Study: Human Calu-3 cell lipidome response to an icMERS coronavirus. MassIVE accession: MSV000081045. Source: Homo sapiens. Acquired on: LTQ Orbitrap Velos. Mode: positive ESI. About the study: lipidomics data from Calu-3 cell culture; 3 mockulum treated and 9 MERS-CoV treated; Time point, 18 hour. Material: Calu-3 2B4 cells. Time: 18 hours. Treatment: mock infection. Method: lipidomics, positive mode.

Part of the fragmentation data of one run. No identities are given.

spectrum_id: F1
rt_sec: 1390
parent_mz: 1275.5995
masses: [337.023, 469.208, 470.097, 525.167, 526.224, 527.247, 581.225, 582.277, 583.264, 637.374, 638.312, 639.312]
heights: [3, 3, 3, 13, 13, 6, 26, 39, 15, 69, 100, 64]

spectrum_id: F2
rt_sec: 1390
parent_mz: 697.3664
masses: [100.074, 114.900, 170.078, 264.050, 264.066, 269.318, 412.863, 450.737, 525.181, 569.503, 571.641, 581.242, 637.305, 638.286, 659.287]
heights: [3, 4, 4, 3, 3, 3, 3, 5, 8, 4, 4, 100, 80, 4, 13]

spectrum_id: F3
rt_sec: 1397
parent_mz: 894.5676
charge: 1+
masses: [256.263, 257.267, 337.026, 393.086, 394.090, 395.088, 493.113, 525.180, 526.182, 527.185, 581.242, 582.245, 583.248, 637.304, 638.308, 639.312, 659.287, 660.289]
heights: [12, 13, 2, 7, 5, 3, 24, 11, 23, 15, 36, 100, 90, 8, 25, 29, 22, 3]

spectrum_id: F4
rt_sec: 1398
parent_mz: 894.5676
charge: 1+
masses: [637.380, 638.422, 639.373, 659.354]
heights: [23, 87, 100, 3]

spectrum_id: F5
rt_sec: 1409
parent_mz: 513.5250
masses: [256.263, 257.267, 258.270, 435.822, 488.535]
heights: [54, 100, 48, 2, 2]

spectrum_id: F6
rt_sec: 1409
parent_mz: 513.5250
masses: [256.284, 257.273, 258.261]
heights: [52, 100, 55]

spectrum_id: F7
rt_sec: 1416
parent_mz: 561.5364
masses: [236.203, 256.304, 280.248, 281.302, 289.240, 305.352, 306.257, 427.477, 433.808, 443.450, 461.465, 487.388, 499.433, 500.697, 502.828, 503.519, 515.555, 525.486, 526.509, 543.545, 544.456, 545.535]
heights: [7, 17, 10, 7, 23, 10, 100, 7, 48, 15, 22, 9, 9, 7, 7, 11, 7, 7, 9, 53, 56, 11]

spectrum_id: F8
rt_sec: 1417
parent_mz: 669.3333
masses: [181.026, 283.109, 313.119, 369.182, 557.206, 613.268, 669.330]
heights: [4, 4, 11, 56, 31, 100, 91]

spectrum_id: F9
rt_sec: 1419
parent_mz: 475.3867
masses: [194.038, 321.319, 354.323, 363.300, 377.380, 415.318, 417.372, 419.327, 420.309, 431.354, 432.319, 457.312, 458.397, 459.301]
heights: [100, 3, 5, 4, 2, 3, 2, 24, 2, 2, 5, 17, 6, 3]

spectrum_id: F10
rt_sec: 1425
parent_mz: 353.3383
masses: [95.046, 97.044, 109.024, 111.127, 123.043, 125.100, 127.096, 137.053, 139.161, 151.094, 165.193, 179.158, 191.169, 193.156, 207.189, 221.197, 233.241, 275.316, 293.331, 309.359, 317.345, 335.348]
heights: [40, 26, 86, 24, 79, 27, 15, 47, 15, 93, 53, 29, 57, 100, 25, 15, 25, 17, 15, 22, 82, 69]

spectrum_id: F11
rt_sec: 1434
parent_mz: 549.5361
masses: [184.151, 256.204, 259.313, 268.267, 277.276, 282.350, 294.289, 295.269, 415.959, 417.171, 421.665, 422.495, 436.779, 461.406, 462.427, 488.534, 489.487, 490.373, 531.549, 532.490, 540.953, 541.710]
heights: [9, 14, 5, 7, 4, 19, 100, 7, 12, 4, 61, 33, 4, 4, 3, 3, 6, 5, 19, 28, 7, 3]

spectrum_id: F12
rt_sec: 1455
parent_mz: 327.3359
masses: [98.984, 150.948, 174.993, 199.954, 209.805, 214.213, 267.267, 268.272, 268.299, 279.056, 294.763, 319.996]
heights: [79, 10, 22, 11, 10, 12, 13, 100, 25, 10, 12, 11]

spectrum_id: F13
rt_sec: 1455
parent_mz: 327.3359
masses: [99.045, 175.028, 201.030, 209.201, 233.138, 239.224, 250.954, 253.238, 255.080, 257.221, 259.181, 267.150, 268.299, 271.254, 282.307, 291.275, 292.281, 295.275, 299.285, 300.177, 309.225, 310.241]
heights: [6, 7, 6, 8, 8, 9, 76, 9, 13, 7, 6, 24, 57, 8, 26, 13, 8, 9, 78, 9, 100, 38]

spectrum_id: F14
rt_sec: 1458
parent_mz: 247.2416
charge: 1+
masses: [81.043, 83.052, 93.090, 95.025, 97.082, 107.010, 109.066, 111.104, 121.037, 123.073, 135.036, 137.042, 149.082, 151.142, 163.098, 165.118, 177.105, 191.115, 205.152, 219.185]
heights: [16, 5, 3, 23, 5, 9, 20, 4, 48, 18, 100, 19, 97, 28, 80, 34, 71, 51, 20, 15]

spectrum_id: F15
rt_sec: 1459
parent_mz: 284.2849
masses: [165.077, 185.129, 213.184, 247.211, 248.222, 249.216, 266.245, 267.229]
heights: [2, 2, 2, 6, 15, 52, 27, 100]

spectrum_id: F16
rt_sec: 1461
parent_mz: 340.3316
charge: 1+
masses: [81.062, 94.990, 123.081, 139.048, 193.147, 209.053, 242.223, 253.221, 265.299, 267.269, 269.014, 280.278, 284.162, 285.303, 291.339, 294.309, 296.314, 298.296, 303.734, 322.398, 323.273, 324.983]
heights: [9, 24, 9, 7, 6, 10, 6, 10, 16, 35, 13, 17, 9, 30, 12, 15, 7, 8, 7, 100, 38, 7]

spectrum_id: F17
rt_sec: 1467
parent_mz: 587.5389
masses: [282.288, 289.319, 306.298, 370.418, 441.210, 446.343, 447.243, 457.340, 489.290, 499.457, 513.405, 524.270, 527.396, 528.491, 529.480, 543.643, 551.487, 557.752, 569.593, 570.515, 578.108, 579.140]
heights: [59, 22, 100, 7, 6, 42, 52, 7, 7, 14, 8, 7, 14, 8, 15, 10, 8, 6, 52, 36, 7, 9]

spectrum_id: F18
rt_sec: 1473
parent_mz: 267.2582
masses: [81.064, 83.114, 84.040, 95.080, 96.053, 97.075, 109.055, 110.089, 111.051, 112.064, 124.096, 137.041, 150.071, 151.095, 152.086, 153.140, 164.140, 165.140, 178.158, 247.232, 248.260, 249.241]
heights: [5, 5, 4, 5, 5, 7, 6, 5, 5, 4, 5, 5, 7, 6, 7, 4, 5, 5, 5, 10, 33, 100]

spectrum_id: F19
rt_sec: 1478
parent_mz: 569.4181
masses: [215.081, 283.248, 284.298, 285.293, 288.266, 297.191, 311.285, 381.337, 425.490, 428.453, 429.380, 437.365, 493.559, 495.465, 497.466, 509.400, 510.331, 525.330, 531.219, 533.426, 551.553, 552.501]
heights: [30, 5, 7, 10, 100, 7, 42, 5, 6, 37, 10, 5, 6, 8, 13, 21, 6, 9, 5, 7, 46, 24]

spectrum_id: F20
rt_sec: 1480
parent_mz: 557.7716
masses: [278.306, 283.306, 299.127, 302.377, 311.357, 321.167, 351.360, 411.398, 415.440, 416.737, 417.466, 483.348, 484.344, 497.494, 513.507, 522.640, 523.564, 529.451, 539.441, 540.610, 541.595, 549.249]
heights: [9, 16, 16, 9, 13, 14, 12, 13, 9, 11, 17, 22, 13, 24, 8, 21, 17, 8, 65, 100, 22, 24]

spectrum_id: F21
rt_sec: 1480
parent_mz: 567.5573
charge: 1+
masses: [267.284, 282.275, 283.249, 284.261, 285.263, 286.289, 427.247, 495.510, 549.468]
heights: [3, 25, 76, 100, 77, 22, 3, 3, 7]

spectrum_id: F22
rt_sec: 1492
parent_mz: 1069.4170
masses: [344.192, 541.379, 557.507, 637.405, 665.901, 689.715, 715.984, 767.349, 788.105, 824.023, 825.662, 828.503, 861.714, 868.517, 886.749, 955.911, 971.893, 986.598, 1031.795, 1035.184, 1050.864, 1052.318]
heights: [30, 28, 27, 26, 32, 29, 39, 41, 100, 22, 27, 85, 25, 37, 30, 30, 29, 53, 38, 71, 71, 47]

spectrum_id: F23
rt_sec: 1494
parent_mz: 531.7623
masses: [110.875, 131.984, 146.192, 151.033, 244.860, 249.135, 281.821, 400.418, 427.691, 428.924, 443.391, 454.350, 470.267, 473.296, 487.278, 488.283, 489.293, 510.250]
heights: [7, 8, 7, 7, 7, 17, 6, 7, 7, 8, 14, 7, 10, 13, 9, 100, 14, 7]

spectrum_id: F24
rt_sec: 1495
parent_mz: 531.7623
masses: [249.228, 338.201, 390.067, 391.143, 391.863, 405.382, 444.509, 469.491, 470.386, 471.446, 472.525, 473.368, 486.531, 487.415, 488.397, 489.450, 495.422, 496.467, 513.396, 514.458, 515.508, 523.080]
heights: [12, 26, 24, 38, 14, 10, 16, 26, 81, 30, 16, 50, 10, 20, 93, 15, 16, 16, 100, 91, 13, 34]

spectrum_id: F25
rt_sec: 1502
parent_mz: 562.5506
masses: [179.192, 280.273, 294.913, 297.148, 299.290, 346.259, 433.480, 434.698, 443.368, 461.426, 472.476, 475.442, 489.381, 501.327, 503.548, 517.478, 527.536, 528.662, 529.358, 544.720, 545.556, 546.694]
heights: [8, 13, 7, 8, 10, 10, 17, 8, 8, 14, 7, 11, 18, 7, 8, 7, 11, 10, 15, 45, 100, 44]

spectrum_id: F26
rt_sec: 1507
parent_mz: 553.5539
masses: [248.300, 266.291, 270.277, 271.277, 272.254, 282.280, 283.294, 284.265, 535.503]
heights: [2, 2, 29, 49, 26, 50, 100, 51, 2]

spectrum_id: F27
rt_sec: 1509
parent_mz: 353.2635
masses: [95.107, 109.044, 111.081, 122.980, 137.088, 151.041, 165.042, 191.203, 193.085, 207.217, 209.005, 221.224, 233.261, 247.260, 265.136, 283.276, 293.346, 295.258, 309.305, 317.328, 335.281, 336.345]
heights: [13, 27, 7, 28, 7, 65, 17, 21, 28, 8, 7, 10, 13, 7, 14, 12, 12, 9, 23, 47, 100, 23]

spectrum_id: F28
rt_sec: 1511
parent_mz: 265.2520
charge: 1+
masses: [83.077, 95.053, 97.060, 109.080, 111.056, 123.050, 135.046, 136.081, 137.065, 138.035, 149.071, 150.079, 151.085, 152.109, 163.127, 164.126, 166.102, 178.220, 192.153, 247.256, 248.248, 265.255]
heights: [2, 4, 4, 3, 2, 3, 3, 3, 3, 2, 3, 4, 3, 3, 2, 3, 2, 2, 2, 16, 61, 100]

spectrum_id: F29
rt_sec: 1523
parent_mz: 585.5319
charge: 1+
masses: [260.150, 265.143, 295.075, 304.229, 312.278, 320.178, 375.085, 391.709, 427.414, 443.828, 444.721, 484.328, 487.530, 488.329, 499.558, 525.495, 539.332, 543.922, 549.293, 550.329, 568.515, 585.536]
heights: [4, 2, 4, 34, 6, 5, 3, 3, 5, 4, 23, 7, 10, 6, 5, 6, 4, 5, 3, 4, 4, 100]

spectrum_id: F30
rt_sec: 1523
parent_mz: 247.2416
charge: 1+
masses: [81.041, 83.079, 93.108, 95.029, 107.024, 109.061, 111.060, 121.035, 123.035, 135.042, 137.064, 149.087, 151.080, 163.109, 165.122, 177.107, 179.126, 191.149, 205.166, 219.207]
heights: [15, 3, 3, 19, 9, 16, 3, 42, 16, 89, 18, 100, 29, 73, 30, 53, 6, 43, 22, 12]

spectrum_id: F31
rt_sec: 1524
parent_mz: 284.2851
masses: [200.242, 247.249, 248.254, 249.257, 266.255, 267.270]
heights: [2, 6, 10, 54, 17, 100]

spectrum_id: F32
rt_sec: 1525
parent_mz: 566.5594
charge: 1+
masses: [266.171, 267.210, 282.231, 283.231, 284.218, 285.207, 548.504]
heights: [2, 3, 34, 97, 100, 35, 3]

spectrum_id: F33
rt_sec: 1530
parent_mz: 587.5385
masses: [181.126, 304.282, 306.276, 307.228, 344.371, 370.263, 392.411, 445.701, 446.654, 452.705, 473.424, 487.518, 489.327, 501.694, 504.453, 527.439, 530.422, 531.476, 532.379, 569.611, 570.569, 579.639]
heights: [15, 18, 85, 14, 18, 19, 28, 14, 50, 14, 21, 17, 17, 14, 14, 17, 24, 74, 39, 100, 55, 18]

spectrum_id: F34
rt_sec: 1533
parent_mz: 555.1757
masses: [197.114, 271.259, 273.223, 283.253, 285.286, 370.414, 383.321, 414.298, 414.928, 423.338, 467.380, 481.298, 494.491, 495.348, 497.340, 499.270, 509.474, 513.171, 519.747, 537.338, 538.508, 546.786]
heights: [4, 10, 4, 13, 9, 4, 6, 16, 16, 5, 4, 11, 4, 10, 8, 6, 4, 4, 5, 100, 44, 10]

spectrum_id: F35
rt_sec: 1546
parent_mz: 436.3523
masses: [124.920, 154.111, 155.117, 171.175, 172.145, 184.046, 252.267, 304.308, 325.051, 350.844, 377.362, 378.344, 391.357, 406.458, 417.810, 419.462, 420.409]
heights: [15, 27, 12, 46, 30, 42, 8, 18, 9, 12, 8, 10, 16, 8, 8, 100, 20]

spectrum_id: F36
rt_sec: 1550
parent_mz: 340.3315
masses: [96.058, 97.044, 185.207, 197.209, 209.103, 245.253, 248.282, 256.170, 265.073, 266.259, 267.224, 269.188, 280.335, 281.283, 284.338, 295.299, 296.353, 297.204, 305.225, 309.381, 312.228, 323.250]
heights: [11, 9, 8, 9, 12, 8, 23, 9, 12, 65, 24, 41, 17, 14, 12, 10, 17, 8, 32, 100, 46, 99]

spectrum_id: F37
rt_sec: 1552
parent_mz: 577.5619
masses: [183.864, 270.308, 282.325, 291.286, 296.333, 298.286, 308.337, 360.212, 435.690, 488.348, 489.714, 503.421, 517.509, 518.462, 519.442, 542.579, 543.658, 559.575, 560.520, 561.634, 568.952, 577.558]
heights: [4, 6, 21, 3, 82, 5, 34, 12, 4, 5, 4, 6, 24, 5, 4, 6, 4, 67, 45, 6, 41, 100]

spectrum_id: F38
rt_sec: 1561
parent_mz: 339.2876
masses: [81.027, 95.063, 97.128, 109.027, 111.044, 121.130, 123.040, 134.974, 149.177, 151.163, 164.929, 181.122, 191.163, 199.186, 213.240, 247.225, 265.243, 283.274, 303.302, 309.333, 321.310, 322.259]
heights: [9, 11, 5, 9, 6, 13, 5, 9, 6, 5, 6, 5, 5, 6, 6, 33, 100, 17, 9, 13, 52, 20]

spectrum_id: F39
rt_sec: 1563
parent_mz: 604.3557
masses: [165.970, 275.219, 297.317, 320.364, 335.377, 384.310, 385.325, 386.238, 445.385, 463.430, 488.368, 515.694, 519.353, 520.255, 544.537, 545.546, 546.473, 559.785, 573.123, 586.448, 587.552, 593.447]
heights: [40, 17, 14, 13, 27, 22, 100, 30, 18, 41, 15, 13, 23, 27, 26, 31, 19, 19, 13, 61, 59, 26]

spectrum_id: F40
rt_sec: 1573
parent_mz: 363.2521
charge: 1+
masses: [98.979, 148.840, 153.069, 191.181, 195.162, 247.086, 251.043, 265.062, 279.100, 293.244, 303.259, 305.161, 306.141, 307.118, 308.139, 319.208, 321.284, 327.259, 335.334, 345.264, 346.360, 363.247]
heights: [42, 7, 3, 5, 6, 81, 5, 13, 4, 4, 6, 5, 5, 8, 3, 5, 3, 4, 7, 49, 11, 100]

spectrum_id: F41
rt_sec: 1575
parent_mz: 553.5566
masses: [270.186, 271.267, 272.279, 282.227, 283.213, 284.209, 304.356, 450.289, 468.195, 469.161, 481.498, 482.372, 493.391, 494.478, 495.386, 535.382, 536.386]
heights: [27, 33, 18, 39, 100, 54, 2, 2, 4, 4, 3, 2, 4, 2, 4, 8, 9]

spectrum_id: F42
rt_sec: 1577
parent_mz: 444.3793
masses: [143.182, 177.034, 195.135, 281.352, 311.339, 321.239, 323.072, 326.275, 336.416, 354.334, 360.126, 381.394, 382.187, 384.285, 385.208, 399.390, 401.358, 402.331, 416.700, 426.377, 427.323, 429.261]
heights: [7, 49, 14, 10, 8, 11, 17, 7, 8, 8, 8, 12, 10, 8, 8, 13, 9, 11, 20, 65, 100, 53]

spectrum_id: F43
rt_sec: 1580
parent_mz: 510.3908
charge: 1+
masses: [104.030, 167.894, 184.040, 240.128, 327.357, 433.417, 449.282, 450.247, 451.274, 452.337, 467.331, 491.831, 492.457, 493.482, 510.387]
heights: [4, 9, 2, 1, 1, 2, 41, 3, 2, 1, 1, 1, 5, 6, 100]

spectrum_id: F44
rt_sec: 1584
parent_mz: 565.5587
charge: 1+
masses: [247.269, 266.325, 267.062, 270.244, 279.341, 282.248, 283.258, 284.323, 296.252, 393.289, 491.490, 505.383, 506.448, 507.317, 523.363, 529.566, 547.430, 548.445]
heights: [2, 4, 2, 22, 2, 74, 100, 47, 63, 2, 2, 5, 3, 4, 3, 3, 14, 18]

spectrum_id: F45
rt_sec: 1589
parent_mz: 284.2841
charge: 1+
masses: [150.162, 164.148, 165.169, 214.189, 228.250, 247.249, 248.250, 249.260, 266.283, 267.257]
heights: [2, 2, 2, 2, 2, 5, 8, 49, 15, 100]

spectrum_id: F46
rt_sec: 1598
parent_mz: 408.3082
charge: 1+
masses: [209.199, 220.281, 221.151, 222.238, 248.186, 249.119, 250.192, 266.152, 294.278, 307.276, 327.368, 334.332, 335.382, 348.249, 349.354, 362.444, 363.275, 364.852, 366.292, 390.364, 391.324, 406.421]
heights: [2, 9, 33, 10, 3, 18, 39, 29, 5, 3, 7, 6, 3, 8, 5, 35, 100, 3, 2, 23, 29, 21]

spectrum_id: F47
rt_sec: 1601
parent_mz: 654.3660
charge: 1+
masses: [140.046, 317.318, 380.427, 387.431, 465.188, 501.587, 510.341, 511.429, 537.950, 564.569, 569.400, 570.511, 573.629, 577.551, 580.538, 593.274, 594.617, 596.409, 605.115, 636.525, 637.510, 645.011]
heights: [4, 4, 4, 3, 4, 3, 4, 13, 3, 4, 12, 3, 5, 4, 4, 7, 12, 18, 3, 14, 100, 6]

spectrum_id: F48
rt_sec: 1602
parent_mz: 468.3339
masses: [155.011, 164.920, 294.315, 295.319, 296.322, 312.326, 313.329, 314.332, 392.291, 393.295, 394.298, 448.315, 450.324, 468.335]
heights: [2, 3, 53, 42, 100, 20, 18, 48, 3, 5, 16, 2, 52, 62]

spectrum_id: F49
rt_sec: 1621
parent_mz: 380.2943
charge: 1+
masses: [212.087, 268.153, 269.227, 320.278, 324.250, 325.267, 345.409, 362.424, 363.314, 365.360]
heights: [3, 100, 10, 4, 60, 7, 5, 31, 10, 2]

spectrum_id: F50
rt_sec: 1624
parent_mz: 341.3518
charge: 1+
masses: [153.094, 173.114, 183.035, 191.184, 229.231, 243.159, 257.309, 266.251, 269.256, 271.260, 275.250, 281.314, 295.294, 301.776, 307.237, 309.231, 312.296, 313.315, 323.364, 324.329, 325.147, 326.086]
heights: [12, 7, 8, 11, 5, 7, 5, 8, 15, 12, 6, 9, 17, 7, 5, 6, 13, 36, 100, 83, 34, 7]

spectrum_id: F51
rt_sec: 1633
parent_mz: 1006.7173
masses: [241.159, 273.295, 277.233, 291.241, 295.362, 351.379, 369.353, 443.315, 517.515, 529.565, 533.429, 535.472, 623.633, 627.662, 641.575, 645.750, 659.729, 917.957, 948.545, 962.505, 988.846, 989.771]
heights: [21, 42, 93, 53, 71, 26, 25, 34, 26, 33, 32, 38, 69, 42, 100, 63, 52, 33, 25, 20, 25, 28]

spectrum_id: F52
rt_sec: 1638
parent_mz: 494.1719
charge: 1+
masses: [140.952, 248.975, 255.195, 256.164, 293.187, 310.140, 322.349, 339.380, 340.330, 392.252, 403.437, 410.233, 434.526, 436.430, 449.463, 451.311, 458.420, 461.410, 462.865, 475.391, 476.350, 477.322]
heights: [3, 3, 4, 4, 4, 3, 5, 16, 10, 5, 4, 5, 5, 5, 7, 4, 4, 3, 5, 40, 100, 13]

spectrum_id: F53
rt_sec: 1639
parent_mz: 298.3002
masses: [214.193, 228.260, 242.281, 261.244, 262.272, 263.257, 280.304, 281.276]
heights: [3, 3, 3, 5, 3, 47, 10, 100]

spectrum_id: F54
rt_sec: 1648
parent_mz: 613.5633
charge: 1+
masses: [313.265, 318.262, 344.260, 355.181, 356.987, 358.206, 359.369, 424.675, 475.545, 501.484, 502.559, 526.268, 529.709, 539.433, 551.303, 553.552, 555.457, 557.526, 571.465, 596.481, 597.560, 605.870]
heights: [2, 3, 2, 3, 4, 7, 3, 2, 4, 3, 7, 2, 3, 2, 2, 4, 4, 2, 2, 100, 4, 3]

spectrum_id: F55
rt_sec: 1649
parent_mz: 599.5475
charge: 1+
masses: [237.113, 270.751, 292.946, 311.278, 318.308, 372.270, 375.259, 487.296, 497.237, 509.507, 510.146, 511.464, 515.185, 540.414, 541.271, 555.216, 557.285, 573.178, 581.730, 582.609, 583.478, 591.155]
heights: [31, 19, 19, 39, 29, 20, 21, 32, 19, 24, 20, 20, 46, 48, 41, 22, 49, 23, 76, 100, 59, 74]

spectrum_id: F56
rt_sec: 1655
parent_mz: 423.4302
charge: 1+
masses: [140.037, 141.140, 301.365, 311.264, 338.131, 363.249, 364.390, 378.392, 387.355, 405.362, 406.366]
heights: [100, 6, 3, 2, 2, 6, 3, 3, 5, 49, 9]

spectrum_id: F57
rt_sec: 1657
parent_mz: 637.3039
masses: [353.333, 393.226, 502.885, 525.371, 581.344, 582.172, 629.137]
heights: [4, 3, 5, 4, 100, 2, 74]

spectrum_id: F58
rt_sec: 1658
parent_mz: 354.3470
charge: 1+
masses: [81.016, 95.053, 96.109, 97.093, 103.059, 109.129, 123.032, 166.140, 175.093, 185.126, 228.249, 242.194, 256.284, 266.976, 271.280, 284.329, 291.174, 295.256, 310.279, 336.328, 337.362, 354.345]
heights: [2, 1, 1, 2, 18, 2, 2, 2, 12, 1, 1, 2, 1, 4, 2, 1, 2, 1, 2, 53, 26, 100]

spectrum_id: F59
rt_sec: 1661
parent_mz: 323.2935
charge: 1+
masses: [95.085, 97.101, 109.101, 111.117, 113.059, 123.080, 123.117, 127.075, 137.096, 137.132, 141.091, 151.112, 151.148, 155.106, 165.127, 165.163, 169.122, 179.143, 193.195, 277.289, 305.283, 323.291]
heights: [36, 23, 62, 20, 100, 32, 60, 26, 36, 66, 24, 23, 48, 33, 22, 28, 21, 20, 20, 39, 30, 61]

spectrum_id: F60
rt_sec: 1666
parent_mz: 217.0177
masses: [107.005, 111.098, 119.088, 125.014, 129.118, 129.895, 135.096, 147.124, 154.971, 157.054, 157.974, 161.066, 163.104, 173.083, 175.187, 175.981, 189.192, 190.155, 199.132, 200.117, 213.031, 214.946]
heights: [2, 9, 4, 12, 5, 5, 6, 5, 57, 76, 12, 21, 3, 76, 17, 17, 11, 2, 100, 12, 2, 3]
